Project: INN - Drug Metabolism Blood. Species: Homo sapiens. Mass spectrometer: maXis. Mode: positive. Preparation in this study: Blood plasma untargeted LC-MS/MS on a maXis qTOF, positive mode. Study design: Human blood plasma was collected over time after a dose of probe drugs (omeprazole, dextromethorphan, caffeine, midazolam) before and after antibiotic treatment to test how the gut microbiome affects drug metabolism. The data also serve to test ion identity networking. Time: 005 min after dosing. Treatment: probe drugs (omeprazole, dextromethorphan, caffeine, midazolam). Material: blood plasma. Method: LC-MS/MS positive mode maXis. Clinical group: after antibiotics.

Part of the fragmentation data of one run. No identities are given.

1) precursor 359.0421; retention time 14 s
82.9431 [17]
96.9217 [75]
98.9216 [34]
114.8931 [32]
132.0024 [20]
134.0148 [17]
135.0058 [20]
138.0523 [24]
164.0314 [15]
182.0466 [18]
189.0501 [17]
199.9937 [56]
202.9751 [18]
204.0250 [61]
223.9706 [16]
232.0145 [15]
232.8978 [24]
255.0312 [67]
257.0523 [28]
269.0004 [16]
269.0464 [171]
270.0607 [19]
271.0594 [17]
283.0243 [28]
288.9174 [16]
301.0351 [112]
315.0555 [42]
359.0445 [999]

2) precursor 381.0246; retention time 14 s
80.9473 [424]
82.9434 [211]
112.8944 [42]
114.8914 [44]
140.9006 [97]
146.0135 [49]
158.9578 [56]
196.8626 [120]
198.8588 [44]
199.9881 [135]
200.9020 [63]
203.0517 [999]
206.8820 [44]
208.8895 [60]
214.8904 [65]
254.8167 [86]
256.8127 [51]
264.9733 [53]
283.0218 [53]
304.9097 [49]
312.0439 [67]
330.7654 [107]
335.0281 [65]
337.0328 [63]
359.0508 [60]
381.0242 [751]

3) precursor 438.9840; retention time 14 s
80.9469 [136]
112.8956 [48]
196.8649 [63]
198.8573 [67]
206.8969 [58]
256.8184 [47]
381.0205 [152]
396.9916 [40]
403.0083 [999]
404.0070 [160]

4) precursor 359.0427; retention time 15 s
112.8951 [17]
175.0379 [14]
178.0057 [34]
189.0570 [13]
199.9881 [69]
204.0219 [45]
243.0285 [14]
255.0291 [19]
257.0451 [21]
269.0464 [281]
270.0504 [29]
271.0498 [18]
287.0576 [22]
301.0365 [138]
302.0345 [18]
311.7572 [14]
315.0586 [12]
323.0145 [13]
359.0431 [999]

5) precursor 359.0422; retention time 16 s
80.9512 [17]
199.9626 [24]
199.9877 [87]
204.0230 [54]
255.0321 [44]
256.0282 [11]
257.0468 [34]
269.0114 [12]
269.0465 [268]
270.0543 [20]
271.0587 [16]
287.0583 [37]
301.0336 [92]
302.0469 [14]
315.0515 [71]
359.0421 [999]

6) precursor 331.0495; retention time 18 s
109.9827 [30]
127.0075 [38]
136.9853 [41]
144.0338 [56]
146.0099 [31]
164.0223 [32]
180.9033 [43]
184.9651 [30]
193.0599 [36]
195.0440 [30]
197.0560 [31]
198.0041 [37]
203.0443 [99]
204.0544 [35]
217.0818 [49]
225.0558 [66]
226.0631 [71]
243.0622 [127]
254.0157 [31]
261.0758 [33]
269.0425 [153]
287.0547 [139]
288.0567 [40]
289.0215 [35]
305.0617 [244]
306.0642 [54]
315.0410 [37]
331.0486 [999]

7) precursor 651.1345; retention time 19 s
315.0779 [999]
316.0833 [146]
359.0440 [595]
360.0437 [66]
651.1352 [228]

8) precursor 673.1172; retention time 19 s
204.0235 [51]
315.0797 [470]
316.0812 [123]
317.0833 [38]
331.0475 [45]
337.0627 [720]
338.0659 [38]
359.0454 [59]
381.0224 [462]
382.0339 [52]
418.9811 [64]
454.9555 [88]
538.9461 [33]
597.9910 [30]
636.8312 [32]
653.1166 [29]
673.1153 [999]

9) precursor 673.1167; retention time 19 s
315.0786 [561]
316.0862 [59]
337.0581 [999]
338.0618 [116]
339.0616 [48]
381.0246 [574]
382.0319 [67]
390.9862 [52]
396.9870 [52]
418.9794 [82]
492.0999 [42]
496.9332 [74]
673.1156 [948]

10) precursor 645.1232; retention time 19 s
315.0779 [125]
337.0649 [61]
353.0299 [999]
354.0341 [205]
355.0287 [115]
371.0371 [138]
645.1151 [256]

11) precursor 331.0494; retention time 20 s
133.0334 [26]
161.0289 [16]
162.0495 [48]
177.0322 [26]
181.0266 [18]
183.0434 [31]
188.0596 [24]
200.0751 [21]
217.7579 [22]
225.0552 [62]
243.0648 [147]
249.0804 [16]
259.0068 [25]
261.0707 [45]
263.0560 [20]
269.0535 [42]
270.9426 [18]
286.3488 [31]
287.0533 [186]
289.0377 [27]
290.0100 [17]
295.8905 [22]
302.3437 [23]
305.0641 [224]
323.0634 [17]
329.2513 [35]
331.0522 [999]

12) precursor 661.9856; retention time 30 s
161.0134 [61]
203.0573 [93]
256.8217 [84]
268.0862 [90]
315.0865 [110]
378.7917 [49]
396.9930 [70]
406.9413 [96]
427.0533 [67]
459.0076 [113]
470.0963 [87]
478.9805 [55]
480.6525 [107]
509.0236 [70]
528.8655 [70]
564.8471 [78]
611.8809 [104]
622.0221 [255]
644.9175 [96]
659.9832 [999]
661.9792 [72]

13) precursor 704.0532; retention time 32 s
186.9667 [62]
315.0836 [57]
480.9545 [51]
527.1220 [60]
560.4731 [113]
560.9340 [42]
572.9881 [68]
643.9038 [44]
644.0121 [999]
645.0208 [198]
646.0073 [40]
657.9658 [51]
660.8710 [57]

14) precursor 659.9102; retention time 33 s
132.9871 [666]
315.0728 [999]
390.9764 [744]
396.9772 [666]
474.8903 [588]
486.9391 [372]
499.8744 [353]
510.9648 [509]
522.8143 [548]
583.8469 [588]
608.9902 [744]
625.0370 [490]
629.8847 [548]

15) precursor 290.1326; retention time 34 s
86.0609 [75]
114.0536 [46]
132.0654 [351]
146.0434 [48]
160.0589 [999]
170.9935 [64]
175.0008 [56]
216.8603 [79]
229.0014 [52]
231.0122 [58]
241.8340 [52]
247.0886 [158]

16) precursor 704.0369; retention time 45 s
210.0508 [81]
643.9497 [86]
644.0140 [999]
645.0169 [122]

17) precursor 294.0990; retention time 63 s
132.0621 [316]
160.0582 [999]
163.0320 [54]
204.1403 [59]
217.0140 [72]
247.0905 [77]
248.0973 [69]
272.0014 [92]

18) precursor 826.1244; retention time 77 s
186.9659 [54]
188.0676 [134]
205.0969 [252]
249.0612 [53]
477.9782 [43]
616.8873 [48]
622.0256 [999]
623.0347 [166]
624.0287 [43]
627.4475 [50]
644.0110 [45]
666.8293 [47]
724.7100 [50]

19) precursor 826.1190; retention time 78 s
146.0574 [87]
188.0680 [172]
205.0982 [206]
206.0995 [50]
249.0602 [60]
250.0641 [49]
622.0316 [999]
623.0229 [93]
623.0624 [56]
644.0034 [46]
645.0070 [60]
650.2170 [49]

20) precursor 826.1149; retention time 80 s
188.0669 [117]
205.0961 [373]
206.0981 [92]
249.0683 [61]
621.9667 [58]
622.0282 [999]
623.0352 [165]
644.0107 [44]

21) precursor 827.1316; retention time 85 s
159.0888 [43]
188.0686 [175]
205.0962 [228]
621.9355 [42]
622.0313 [999]
623.0358 [76]
624.0244 [60]
644.0270 [76]

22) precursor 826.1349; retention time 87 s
144.0751 [43]
188.0667 [76]
189.0685 [62]
205.0972 [241]
206.1022 [101]
477.9874 [48]
621.7643 [50]
622.0304 [999]
623.0322 [206]
643.9915 [41]
764.0043 [42]

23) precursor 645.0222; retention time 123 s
175.0317 [500]
218.9114 [658]
218.9499 [522]
220.9359 [613]
226.9494 [636]
258.9945 [658]
373.8094 [431]
373.9781 [500]
406.9504 [818]
474.4019 [568]
510.2352 [590]
512.1838 [931]
524.8054 [545]
561.8298 [545]
599.5266 [931]
624.1497 [772]
625.7026 [999]
642.3230 [477]

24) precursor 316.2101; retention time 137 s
102.0903 [86]
123.1176 [156]
204.9436 [68]
254.8837 [75]
270.8996 [57]
279.2275 [59]
316.2102 [999]

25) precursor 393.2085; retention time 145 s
87.0477 [81]
140.0698 [45]
218.0393 [52]
270.9553 [71]
294.9184 [31]
301.0885 [48]
347.0545 [33]
347.1898 [29]
360.0158 [59]
373.1173 [45]
393.2068 [999]

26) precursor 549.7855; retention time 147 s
110.0704 [190]
111.0677 [31]
138.0631 [38]
139.0691 [20]
159.0912 [62]
166.0687 [24]
169.0789 [34]
170.0580 [58]
175.1182 [94]
201.1290 [21]
211.0717 [22]
225.0991 [34]
288.2071 [31]
296.1500 [171]
297.1506 [67]
316.1223 [46]
324.1417 [93]
325.1559 [33]
330.1383 [25]
331.2000 [27]
339.1251 [22]
341.1777 [25]
467.8700 [20]
470.2278 [24]
498.3264 [21]
540.7929 [19]
544.2197 [23]
549.7887 [999]

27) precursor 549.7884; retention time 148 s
110.0709 [88]
159.0921 [28]
160.0956 [15]
169.0720 [15]
173.1258 [13]
175.1157 [43]
181.0524 [12]
251.1305 [25]
262.1062 [17]
271.1785 [20]
288.2029 [14]
296.0175 [13]
296.1502 [113]
297.1518 [20]
323.1743 [12]
324.1424 [104]
325.1535 [17]
376.8962 [16]
401.3009 [17]
403.1612 [20]
418.2367 [12]
470.2219 [15]
488.2003 [12]
538.5483 [17]
540.7809 [20]
541.9239 [15]
543.2173 [12]
549.7881 [999]

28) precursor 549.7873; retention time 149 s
110.0701 [393]
117.9489 [62]
169.0970 [64]
175.1183 [161]
177.0833 [85]
178.0047 [64]
243.1113 [81]
245.9822 [70]
265.1361 [74]
296.1502 [118]
306.1145 [81]
324.1408 [157]
325.1507 [114]
353.0144 [93]
357.1566 [97]
396.9417 [83]
409.1470 [68]
435.1727 [87]
447.9107 [66]
453.2094 [81]
461.2388 [87]
497.3333 [83]
524.7562 [68]
541.7819 [83]
547.2377 [66]
548.0415 [83]
548.2645 [81]
549.7867 [999]

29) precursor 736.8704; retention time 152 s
136.0730 [153]
182.0795 [999]
185.1294 [129]
193.1013 [385]
202.0778 [135]
239.1034 [551]
240.1088 [144]
244.0871 [153]
259.1002 [150]
296.1199 [138]
337.1452 [187]
353.1359 [241]
440.1820 [141]
441.1752 [126]
497.2040 [153]
645.3443 [160]
684.8539 [141]
690.5150 [150]
692.8746 [160]
704.0126 [150]
706.8504 [165]
712.1516 [171]
729.1458 [141]
733.3303 [536]
733.8178 [193]
734.3469 [211]
735.0574 [141]
735.1776 [129]

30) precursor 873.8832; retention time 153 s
147.0022 [69]
153.9890 [69]
169.0949 [132]
253.1358 [132]
274.0862 [69]
300.1653 [87]
396.9643 [78]
399.8945 [72]
450.2010 [114]
484.2386 [78]
495.1068 [90]
556.8822 [75]
602.7625 [102]
607.1533 [75]
620.9919 [63]
628.9076 [111]
640.9848 [108]
644.0076 [63]
660.9266 [96]
709.7272 [78]
731.1074 [69]
743.7504 [120]
744.7946 [99]
764.7297 [75]
773.0920 [117]
816.5858 [81]
865.7654 [123]
873.8810 [999]

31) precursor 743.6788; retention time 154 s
120.0798 [163]
211.1465 [126]
243.0182 [153]
268.1275 [163]
319.9493 [129]
336.7007 [163]
337.1500 [196]
340.9690 [159]
344.1747 [143]
400.4725 [123]
447.2499 [133]
464.2411 [159]
496.2555 [139]
504.7544 [176]
557.2806 [163]
604.3492 [156]
653.3725 [126]
653.7315 [166]
680.3541 [236]
680.8427 [242]
683.8088 [129]
686.0131 [156]
698.5179 [133]
705.8312 [166]
737.6519 [153]
738.0045 [242]
741.2953 [202]
743.6754 [999]

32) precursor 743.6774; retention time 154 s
83.0239 [31]
230.0807 [44]
240.1288 [58]
268.1255 [44]
315.1625 [36]
341.1070 [35]
354.1744 [33]
430.1603 [33]
504.7584 [35]
505.2865 [34]
506.1733 [31]
508.7606 [35]
522.2603 [31]
578.3010 [36]
578.8008 [54]
583.8083 [50]
592.3937 [32]
627.1138 [35]
648.3461 [32]
652.3461 [77]
660.2924 [42]
671.8327 [34]
680.3469 [84]
687.9902 [34]
737.6901 [46]
738.3434 [61]
742.1496 [59]
743.6737 [999]

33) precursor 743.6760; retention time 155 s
186.1234 [78]
197.0898 [65]
212.1418 [87]
230.0774 [68]
240.1405 [99]
253.1515 [70]
294.1595 [75]
341.6876 [77]
382.1701 [101]
462.2496 [71]
462.7620 [73]
485.1546 [68]
488.9546 [78]
497.1935 [80]
504.7710 [85]
547.1854 [96]
578.7980 [110]
579.3398 [75]
604.8585 [122]
644.0497 [70]
660.3554 [66]
680.3474 [101]
680.8593 [124]
737.3633 [82]
737.6649 [108]
737.9893 [119]
738.0326 [99]
743.6792 [999]

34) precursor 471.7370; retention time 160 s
86.0054 [62]
86.0698 [49]
86.0958 [999]
87.0980 [162]
132.1011 [485]
138.0647 [87]
160.0934 [53]
165.0746 [43]
175.0608 [42]
181.1084 [44]
186.0866 [53]
194.1290 [41]
210.0879 [42]
212.9302 [46]
245.1857 [185]
270.1223 [57]
280.1419 [55]
296.1492 [161]
306.1154 [53]
324.1474 [74]
332.9902 [49]
340.1183 [42]
341.1351 [62]
349.6532 [77]
350.1214 [44]
386.1372 [53]
436.1719 [42]
456.7000 [42]

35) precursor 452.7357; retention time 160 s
157.1055 [80]
186.0952 [63]
193.1395 [82]
217.0845 [70]
217.1271 [80]
223.1074 [100]
229.0536 [70]
237.1356 [67]
251.1251 [70]
254.1634 [67]
263.1393 [999]
265.1451 [98]
274.1556 [137]
332.9550 [61]
335.3438 [61]
337.1167 [65]
361.1886 [165]
370.1686 [100]
370.2004 [117]
370.6998 [91]
371.2005 [217]
383.8668 [74]
389.1822 [91]
391.2038 [63]
408.2312 [143]
443.7344 [193]
444.2320 [85]
451.0096 [74]

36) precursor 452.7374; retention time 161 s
122.0284 [46]
151.1272 [46]
167.0772 [45]
185.0950 [44]
200.9491 [50]
220.1055 [44]
239.9789 [52]
263.1389 [999]
264.1409 [147]
299.1711 [44]
303.1846 [44]
305.2462 [53]
312.6663 [115]
321.6697 [128]
322.1750 [63]
336.2323 [54]
347.6918 [98]
350.1664 [174]
361.1922 [142]
361.7044 [70]
370.1915 [62]
380.2468 [70]
409.2382 [59]
435.2212 [61]
435.3314 [72]
443.7240 [88]
444.2307 [45]
452.7346 [162]

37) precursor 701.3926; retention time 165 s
143.1198 [51]
152.0767 [66]
370.0101 [47]
380.0073 [47]
423.8917 [44]
440.7764 [41]
492.2702 [56]
500.9099 [49]
519.1781 [49]
520.7783 [44]
637.8182 [43]
644.0088 [999]
645.0392 [147]
649.0541 [41]
691.0422 [45]
701.4020 [159]

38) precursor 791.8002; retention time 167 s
84.0263 [410]
263.1381 [999]
273.1357 [564]
302.1326 [461]
302.9069 [410]
312.1529 [422]
320.1584 [768]
360.6730 [487]
375.1674 [410]
422.1842 [474]
432.8229 [371]
452.9229 [435]
464.2170 [410]
527.7428 [858]
528.2371 [743]
548.2972 [371]
577.2598 [384]
577.7818 [435]
578.2798 [564]
591.2514 [461]
632.7211 [397]
717.8100 [371]
723.7046 [487]
729.9406 [500]
742.9162 [410]
769.3649 [384]
780.0919 [525]
780.4156 [487]

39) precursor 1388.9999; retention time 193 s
84.0440 [520]
86.0978 [455]
96.0417 [422]
168.0672 [503]
274.0930 [528]
292.0985 [585]
366.1457 [471]
715.9052 [512]
772.8264 [544]
919.1851 [487]
969.8901 [699]
1041.0673 [430]
1066.0380 [666]
1213.2906 [536]
1222.6042 [430]
1313.1313 [837]
1313.2882 [609]
1369.2426 [438]
1369.4159 [569]
1370.9373 [438]
1372.3529 [495]
1373.4149 [422]
1377.6492 [520]
1378.8160 [479]
1379.4980 [495]
1384.0654 [520]
1384.4423 [447]
1385.6063 [999]

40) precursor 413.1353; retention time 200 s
119.0875 [68]
142.9369 [999]
144.9336 [113]
149.0194 [62]
201.1579 [151]
221.0659 [64]
246.8952 [72]
269.0728 [60]
271.1970 [62]
278.8880 [45]
294.8713 [68]
309.1396 [91]
312.2261 [51]
327.0565 [57]
351.8325 [49]
352.1724 [51]
377.3097 [42]
395.0871 [77]

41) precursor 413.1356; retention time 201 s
76.0379 [137]
142.9368 [999]
160.9516 [62]
178.9647 [58]
181.1139 [60]
202.1496 [54]
239.0826 [71]
274.9652 [64]
276.8038 [44]
302.9184 [52]
321.2526 [75]
323.8254 [73]
329.0486 [98]
352.1720 [60]
410.9849 [56]
411.2790 [62]
411.3119 [52]

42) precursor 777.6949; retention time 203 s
120.0793 [179]
136.0728 [102]
187.0896 [154]
200.1091 [110]
203.0618 [105]
223.0699 [116]
309.1117 [102]
323.9647 [107]
379.9490 [220]
384.2029 [162]
477.6740 [105]
604.7929 [182]
609.8987 [105]
614.9015 [121]
624.0898 [110]
626.8261 [116]
630.0150 [118]
634.7657 [116]
638.5164 [149]
645.0914 [110]
695.1450 [121]
717.0682 [107]
726.3887 [113]
731.6917 [999]
732.6893 [107]
756.5634 [132]
756.6245 [140]
777.7001 [732]

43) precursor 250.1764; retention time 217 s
80.9463 [66]
149.0570 [91]
166.9807 [66]
250.1788 [999]

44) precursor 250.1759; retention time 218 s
81.9584 [93]
136.9573 [69]
160.0335 [96]
177.0171 [62]
231.1017 [47]
250.1757 [999]

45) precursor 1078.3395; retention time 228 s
101.0698 [141]
120.0797 [999]
136.0759 [580]
147.0722 [388]
169.0959 [190]
188.1086 [152]
223.1051 [154]
230.1145 [293]
234.1232 [163]
270.1441 [395]
288.1569 [953]
289.1564 [296]
365.1825 [143]
366.1384 [190]
375.1932 [157]
398.2044 [311]
400.2153 [229]
416.2160 [697]
574.2816 [174]
702.3475 [137]
753.3644 [150]
797.4225 [152]
816.4082 [302]
915.4974 [157]
997.1623 [154]
1013.1674 [176]
1020.1618 [154]
1041.8550 [143]

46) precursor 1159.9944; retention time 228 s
86.0965 [309]
147.0766 [191]
231.0996 [171]
248.1193 [404]
270.1453 [370]
271.1774 [174]
274.0846 [193]
288.1554 [534]
311.1364 [198]
416.2118 [999]
418.2257 [201]
702.3330 [186]
840.4984 [191]
944.4778 [189]
1026.9978 [193]
1097.4711 [206]
1138.3137 [164]
1141.3417 [206]
1144.0564 [169]
1145.9437 [179]
1146.8154 [228]
1148.8206 [211]
1152.3931 [201]
1157.3040 [208]
1157.3611 [211]

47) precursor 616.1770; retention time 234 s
80.9477 [94]
175.1286 [111]
210.9181 [111]
269.9286 [94]
284.8693 [101]
290.0121 [94]
299.1339 [98]
301.1182 [91]
349.9565 [137]
352.9432 [94]
357.0448 [91]
372.7424 [88]
382.8378 [133]
414.0426 [88]
437.2640 [117]
477.8609 [130]
481.0779 [124]
486.4664 [124]
493.9914 [199]
495.1483 [88]
498.1703 [143]
521.0263 [120]
539.9730 [114]
557.1634 [107]
558.0131 [146]
558.9916 [104]
614.1747 [111]
616.1768 [999]

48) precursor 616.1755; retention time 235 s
173.1157 [39]
186.9609 [33]
195.9885 [41]
243.9429 [35]
253.1682 [42]
291.9319 [38]
331.9540 [43]
351.9577 [47]
372.9456 [33]
388.8533 [39]
393.9750 [34]
414.9647 [38]
443.9821 [43]
456.0598 [41]
466.8244 [34]
468.8198 [39]
475.9788 [52]
498.1488 [137]
500.1440 [43]
516.7145 [34]
540.0183 [83]
541.0182 [43]
557.1708 [88]
558.0162 [62]
584.7535 [34]
595.2300 [41]
614.1735 [60]
616.1777 [999]

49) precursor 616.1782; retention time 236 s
152.9763 [32]
223.9411 [34]
229.9217 [28]
238.9644 [24]
247.9966 [33]
290.9298 [67]
296.8033 [26]
329.9442 [51]
332.9333 [28]
333.0958 [27]
393.9681 [40]
413.9824 [29]
420.1273 [44]
472.9332 [34]
473.2541 [26]
475.9954 [64]
487.0853 [27]
498.1463 [89]
499.1709 [24]
521.2107 [26]
531.2033 [31]
540.0057 [39]
556.9785 [28]
557.1641 [192]
594.9277 [35]
602.5908 [34]
614.1577 [64]
616.1746 [999]

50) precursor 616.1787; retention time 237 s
226.9787 [14]
267.0877 [16]
274.9289 [16]
283.8343 [15]
287.1238 [15]
289.9407 [17]
349.9646 [24]
353.9554 [20]
373.9508 [15]
415.9730 [19]
455.0714 [14]
460.8550 [17]
476.0000 [15]
494.0626 [19]
497.1355 [14]
498.1518 [80]
508.8348 [15]
530.1888 [17]
540.0009 [35]
551.3388 [14]
557.1682 [127]
557.8395 [17]
558.0330 [17]
558.1624 [67]
559.1686 [23]
586.8115 [13]
614.1798 [116]
616.1768 [999]

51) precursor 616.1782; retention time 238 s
166.0816 [14]
184.9038 [13]
207.9879 [16]
224.9668 [12]
232.9769 [13]
243.9474 [17]
246.9188 [17]
248.9706 [13]
264.8913 [17]
329.9590 [29]
331.9570 [24]
373.1557 [20]
373.9634 [20]
388.2214 [13]
392.8971 [16]
432.9033 [15]
475.9956 [16]
477.9884 [26]
495.7245 [21]
498.1457 [78]
499.1573 [27]
557.1553 [128]
558.1659 [57]
558.2337 [14]
559.1508 [16]
559.7187 [17]
614.1934 [101]
616.1765 [999]
